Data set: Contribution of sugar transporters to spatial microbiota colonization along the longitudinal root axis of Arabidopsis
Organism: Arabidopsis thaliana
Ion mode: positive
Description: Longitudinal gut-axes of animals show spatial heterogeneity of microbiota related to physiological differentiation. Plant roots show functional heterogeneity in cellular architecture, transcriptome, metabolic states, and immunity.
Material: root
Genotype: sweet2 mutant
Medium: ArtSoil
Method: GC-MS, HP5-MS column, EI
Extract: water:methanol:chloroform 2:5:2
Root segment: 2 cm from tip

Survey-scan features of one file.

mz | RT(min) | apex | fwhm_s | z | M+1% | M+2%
102.1 | 5.82 | 5.5e4 | 3 | - | - | -
131.1 | 5.86 | 5.8e4 | 2 | - | - | -
152.0 | 5.93 | 2.0e5 | 1 | 1 | 13 | 5
166.0 | 5.93 | 2.7e4 | 1 | - | - | -
167.1 | 5.93 | 2.5e4 | 1 | 1 | 18 | 6
207.0 | 5.96 | 1.5e5 | 1 | 1 | 20 | 12
295.1 | 5.96 | 4.8e4 | 1 | 1 | 28 | 17
84.1 | 6.13 | 1.6e4 | 2 | - | - | -
71.1 | 6.13 | 6.2e4 | 2 | - | - | -
85.1 | 6.13 | 4.9e4 | 1 | - | - | -
70.1 | 6.13 | 1.7e4 | 3 | - | - | -
207.0 | 6.16 | 2.5e5 | 1 | 1 | 21 | 13
295.1 | 6.16 | 7.5e4 | 1 | 1 | 29 | 17
199.0 | 6.16 | 6.7e4 | 2 | 1 | 12 | 5
71.1 | 6.19 | 2.4e4 | 2 | - | - | -
85.1 | 6.19 | 1.7e4 | 2 | - | - | -
117.1 | 6.20 | 1.8e5 | 1 | 1 | 14 | 5
191.1 | 6.20 | 5.3e4 | 1 | 1 | 22 | 8
190.1 | 6.20 | 4.8e4 | 1 | - | - | -
66.0 | 6.20 | 2.2e4 | 2 | - | - | -
219.1 | 6.20 | 2.0e4 | 1 | 1 | 20 | 14
133.0 | 6.20 | 1.7e4 | 2 | - | - | -
173.1 | 6.30 | 3.8e4 | 1 | 1 | 14 | 5
117.0 | 6.30 | 1.5e4 | 2 | - | - | -
201.1 | 6.61 | 5.1e4 | 2 | 1 | 17 | 5
83.1 | 6.61 | 1.5e4 | 2 | - | - | -
71.1 | 6.62 | 3.2e4 | 1 | - | - | -
85.1 | 6.63 | 2.1e4 | 1 | - | - | -
187.1 | 6.67 | 4.1e4 | 1 | 1 | 18 | 5
103.1 | 6.67 | 2.9e4 | 1 | 1 | 14 | 17
116.1 | 6.68 | 1.8e5 | 1 | 1 | 13 | -
102.1 | 6.86 | 3.6e4 | 1 | - | - | -
83.1 | 6.87 | 3.7e4 | 1 | 1 | 11 | -
87.1 | 6.87 | 1.8e4 | 2 | - | - | -
139.1 | 6.87 | 1.6e4 | 1 | 1 | 19 | -
169.1 | 6.87 | 4.3e4 | 1 | 1 | 12 | -
154.1 | 6.87 | 3.8e4 | 1 | - | - | -
97.1 | 6.87 | 3.7e4 | 1 | 1 | 12 | 5
281.0 | 6.91 | 2.6e4 | 1 | 1 | 29 | 19
154.1 | 6.93 | 3.7e4 | 1 | 1 | 11 | -
169.1 | 6.94 | 4.0e4 | 1 | 1 | 12 | -
83.1 | 6.94 | 3.8e4 | 1 | - | - | -
97.1 | 6.94 | 3.4e4 | 1 | 1 | 15 | -
87.1 | 6.94 | 1.7e4 | 1 | - | - | -
126.1 | 6.94 | 1.6e4 | 2 | - | - | -
84.1 | 6.98 | 7.0e4 | 2 | 1 | 10 | -
265.1 | 6.98 | 5.7e4 | 2 | 1 | 17 | 7
226.1 | 6.98 | 3.9e4 | 2 | 1 | 17 | 5
183.1 | 6.98 | 3.6e4 | 2 | - | - | -
142.1 | 6.98 | 2.0e4 | 2 | - | - | -
211.1 | 6.98 | 1.8e4 | 2 | - | - | -
152.0 | 7.07 | 7.1e4 | 1 | 1 | 13 | 5
167.1 | 7.07 | 2.4e4 | 2 | 1 | 16 | 7
147.1 | 7.12 | 2.7e6 | 2 | 1 | 17 | 8
73.1 | 7.12 | 1.5e6 | 2 | 1 | 10 | 10
133.0 | 7.12 | 8.9e5 | 1 | 1 | 18 | 8
220.1 | 7.12 | 6.9e5 | 1 | 1 | 19 | 9
235.1 | 7.12 | 6.6e5 | 1 | 1 | 20 | 9
146.1 | 7.12 | 3.7e5 | 1 | - | - | -
160.0 | 7.12 | 2.2e5 | 1 | 1 | 16 | 25
86.0 | 7.12 | 2.0e5 | 2 | 1 | 14 | 16
72.1 | 7.12 | 1.7e5 | 2 | - | - | -
100.0 | 7.12 | 1.6e5 | 2 | 1 | 13 | 21
131.0 | 7.12 | 1.6e5 | 2 | - | - | -
89.0 | 7.12 | 1.5e5 | 2 | 1 | 9 | 6
103.0 | 7.12 | 1.3e5 | 2 | 1 | 13 | 15
205.1 | 7.12 | 1.1e5 | 1 | 1 | 19 | 9
174.0 | 7.12 | 7.4e4 | 1 | - | - | -
117.0 | 7.12 | 6.0e4 | 2 | - | - | -
132.0 | 7.12 | 5.3e4 | 2 | - | - | -
119.0 | 7.12 | 4.8e4 | 2 | 1 | 14 | 9
163.0 | 7.12 | 4.7e4 | 2 | 1 | 21 | 9
70.0 | 7.12 | 3.8e4 | 2 | - | - | -
115.0 | 7.12 | 2.6e4 | 2 | - | - | -
66.0 | 7.12 | 2.5e4 | 2 | - | - | -
118.0 | 7.12 | 2.2e4 | 2 | - | - | -
116.0 | 7.12 | 1.8e4 | 2 | - | - | -
175.0 | 7.12 | 1.7e4 | 2 | - | - | -
61.0 | 7.12 | 1.6e4 | 2 | 1 | 10 | -
190.1 | 7.12 | 1.1e5 | 1 | 1 | 19 | 9
355.1 | 7.15 | 4.6e4 | 1 | 1 | 34 | 23
267.0 | 7.15 | 3.8e4 | 1 | 1 | 26 | 18
155.0 | 7.15 | 2.4e4 | 1 | 1 | 20 | 11
86.1 | 7.27 | 1.9e4 | 2 | - | - | -
187.1 | 7.38 | 1.9e4 | 1 | 1 | 14 | 4
180.1 | 7.46 | 5.4e4 | 1 | 1 | 14 | 5
165.0 | 7.46 | 1.7e4 | 1 | 1 | 15 | 6
281.0 | 7.52 | 1.3e5 | 1 | 1 | 28 | 18
369.1 | 7.52 | 5.0e4 | 2 | 1 | 38 | 26
241.0 | 7.56 | 6.7e4 | 1 | 1 | 17 | 10
132.1 | 7.67 | 2.9e5 | 1 | 1 | 12 | -
73.1 | 7.67 | 2.1e5 | 2 | 1 | 10 | -
89.0 | 7.67 | 3.6e4 | 1 | 1 | 11 | -
211.0 | 7.68 | 2.2e4 | 1 | 1 | 16 | 9
71.1 | 7.73 | 1.1e5 | 2 | - | - | -
85.1 | 7.73 | 7.3e4 | 2 | 1 | 9 | -
70.1 | 7.73 | 2.4e4 | 2 | - | - | -
170.2 | 7.73 | 2.1e4 | 1 | 1 | 15 | -
84.1 | 7.73 | 1.8e4 | 2 | - | - | -
99.1 | 7.73 | 1.8e4 | 2 | - | - | -
98.1 | 7.73 | 1.7e4 | 2 | - | - | -
228.0 | 7.92 | 2.5e5 | 1 | 1 | 13 | 5
73.1 | 7.92 | 2.0e5 | 2 | 1 | 9 | -
184.0 | 7.92 | 1.3e5 | 2 | 1 | 11 | 4
134.0 | 7.92 | 9.5e4 | 2 | 1 | 11 | 19
110.0 | 7.92 | 6.7e4 | 1 | 1 | 5 | -
281.0 | 7.96 | 2.3e4 | 1 | 1 | 27 | 19
144.1 | 7.99 | 9.8e4 | 1 | 1 | 14 | 8
218.1 | 7.99 | 2.2e4 | 1 | 1 | 24 | 10
281.0 | 8.16 | 7.2e4 | 1 | 1 | 31 | 18
369.1 | 8.16 | 2.6e4 | 1 | 1 | 34 | 23
189.1 | 8.17 | 7.6e4 | 2 | 1 | 18 | 11
171.1 | 8.17 | 7.2e4 | 2 | 1 | 18 | 16
180.1 | 8.27 | 2.1e4 | 2 | 1 | 18 | 6
117.1 | 8.27 | 4.4e4 | 2 | 1 | 16 | 12
116.0 | 8.27 | 1.9e4 | 1 | - | - | -
131.1 | 8.28 | 5.9e4 | 2 | 1 | 13 | -
135.0 | 8.32 | 2.5e4 | 1 | 1 | 17 | 6
179.0 | 8.32 | 4.9e4 | 1 | - | - | -
105.0 | 8.32 | 2.6e4 | 1 | - | - | -
110.0 | 8.33 | 2.0e4 | 2 | - | - | -
65.0 | 8.42 | 1.5e4 | 1 | - | - | -
175.1 | 8.42 | 5.2e5 | 1 | 1 | 14 | 1
190.1 | 8.42 | 9.7e4 | 1 | 1 | 16 | 1
91.0 | 8.42 | 2.3e4 | 2 | 1 | 11 | -
71.1 | 8.45 | 1.8e4 | 2 | - | - | -
85.1 | 8.45 | 2.4e4 | 2 | - | - | -
201.1 | 8.46 | 3.7e4 | 1 | 1 | 16 | 5
117.0 | 8.46 | 2.1e4 | 2 | - | - | -
131.1 | 8.50 | 2.6e4 | 2 | - | - | -
84.1 | 8.52 | 2.7e4 | 2 | - | - | -
100.0 | 8.57 | 3.1e4 | 1 | 1 | 14 | 10
86.0 | 8.57 | 2.5e4 | 1 | - | - | -
174.1 | 8.57 | 2.9e5 | 1 | 1 | 20 | 8
158.1 | 8.62 | 4.0e4 | 1 | 1 | 15 | 5
71.1 | 8.64 | 4.3e4 | 2 | - | - | -
85.1 | 8.64 | 3.4e4 | 2 | 1 | 11 | -
218.1 | 8.65 | 2.9e4 | 1 | - | - | -
299.1 | 8.65 | 8.4e6 | 2 | - | - | -
147.1 | 8.65 | 4.9e5 | 2 | 1 | 16 | 11
205.1 | 8.65 | 1.8e5 | 2 | 1 | 23 | -
117.0 | 8.65 | 7.1e4 | 2 | - | - | -
103.0 | 8.65 | 6.0e4 | 2 | - | - | -
105.0 | 8.65 | 2.9e4 | 2 | - | - | -
163.0 | 8.65 | 2.4e4 | 2 | - | - | -
87.0 | 8.65 | 1.6e4 | 2 | - | - | -
300.1 | 8.66 | 3.3e6 | 2 | - | - | -
314.1 | 8.66 | 2.5e6 | 2 | 1 | 26 | 14
301.1 | 8.66 | 1.9e6 | 2 | 1 | 18 | 5
73.1 | 8.66 | 1.5e6 | 2 | 1 | 9 | 7
283.0 | 8.66 | 7.5e5 | 2 | 1 | 24 | 15
207.0 | 8.66 | 6.1e5 | 2 | 1 | 22 | 17
133.0 | 8.66 | 4.5e5 | 2 | 1 | 18 | -
193.0 | 8.66 | 4.3e5 | 2 | 1 | 19 | 22
191.0 | 8.66 | 3.5e5 | 2 | 1 | 21 | -
211.0 | 8.66 | 3.1e5 | 2 | 1 | 15 | 8
225.0 | 8.66 | 3.0e5 | 2 | 1 | 17 | -
135.0 | 8.66 | 1.6e5 | 2 | 1 | 12 | 29
131.0 | 8.66 | 1.3e5 | 2 | - | - | -
189.0 | 8.66 | 1.1e5 | 2 | 1 | 22 | -
269.0 | 8.66 | 9.3e4 | 2 | 1 | 24 | 13
227.0 | 8.66 | 9.3e4 | 2 | 1 | 15 | 8
151.0 | 8.66 | 9.3e4 | 2 | 1 | 12 | 12
221.1 | 8.66 | 8.7e4 | 2 | 1 | 23 | 20
115.0 | 8.66 | 6.3e4 | 2 | - | - | -
181.0 | 8.66 | 6.1e4 | 2 | 1 | 14 | 24
119.0 | 8.66 | 6.0e4 | 2 | - | - | -
177.0 | 8.66 | 5.0e4 | 2 | - | - | -
179.0 | 8.66 | 5.0e4 | 2 | 1 | 21 | -
165.0 | 8.66 | 4.1e4 | 2 | 1 | 19 | -
121.0 | 8.66 | 4.1e4 | 2 | 1 | 11 | 28
267.0 | 8.66 | 3.9e4 | 2 | 1 | 26 | -
253.0 | 8.66 | 3.9e4 | 2 | 1 | 26 | -
255.0 | 8.66 | 3.1e4 | 2 | 1 | 21 | 12
132.1 | 8.66 | 2.6e4 | 2 | - | - | -
166.9 | 8.66 | 2.1e4 | 2 | 1 | 13 | -
197.0 | 8.66 | 1.8e4 | 2 | 1 | 15 | -
61.0 | 8.66 | 1.5e4 | 2 | 1 | 9 | -
180.0 | 8.83 | 1.9e4 | 1 | 1 | 15 | 7
158.1 | 8.86 | 2.5e4 | 1 | 1 | 18 | 6
174.1 | 9.02 | 6.2e4 | 2 | 1 | 19 | 8
73.1 | 9.03 | 8.7e4 | 2 | - | - | -
148.0 | 9.03 | 5.6e4 | 2 | - | - | -
247.1 | 9.03 | 3.9e4 | 1 | - | - | -
149.0 | 9.03 | 3.0e4 | 2 | 1 | 11 | -
341.0 | 9.09 | 8.6e4 | 2 | 1 | 33 | 24
429.1 | 9.09 | 4.2e4 | 2 | 1 | 44 | -
325.0 | 9.09 | 1.7e4 | 2 | 1 | 33 | 25
71.1 | 9.14 | 1.9e4 | 2 | - | - | -
227.0 | 9.27 | 1.6e4 | 1 | 1 | 16 | 7
189.0 | 9.28 | 3.7e4 | 1 | 1 | 22 | 14
292.1 | 9.28 | 3.3e4 | 1 | 1 | 30 | 16
103.0 | 9.28 | 1.7e4 | 2 | 1 | 11 | -
245.0 | 9.37 | 3.2e4 | 1 | 1 | 22 | 9
215.1 | 9.51 | 5.3e4 | 2 | 1 | 19 | 6
131.0 | 9.51 | 2.8e4 | 2 | - | - | -
110.1 | 9.51 | 1.6e4 | 2 | - | - | -
145.1 | 9.51 | 3.8e5 | 2 | 1 | 10 | -
115.1 | 9.51 | 3.7e5 | 2 | 1 | 9 | 10
97.1 | 9.51 | 3.4e5 | 2 | 1 | 9 | 4
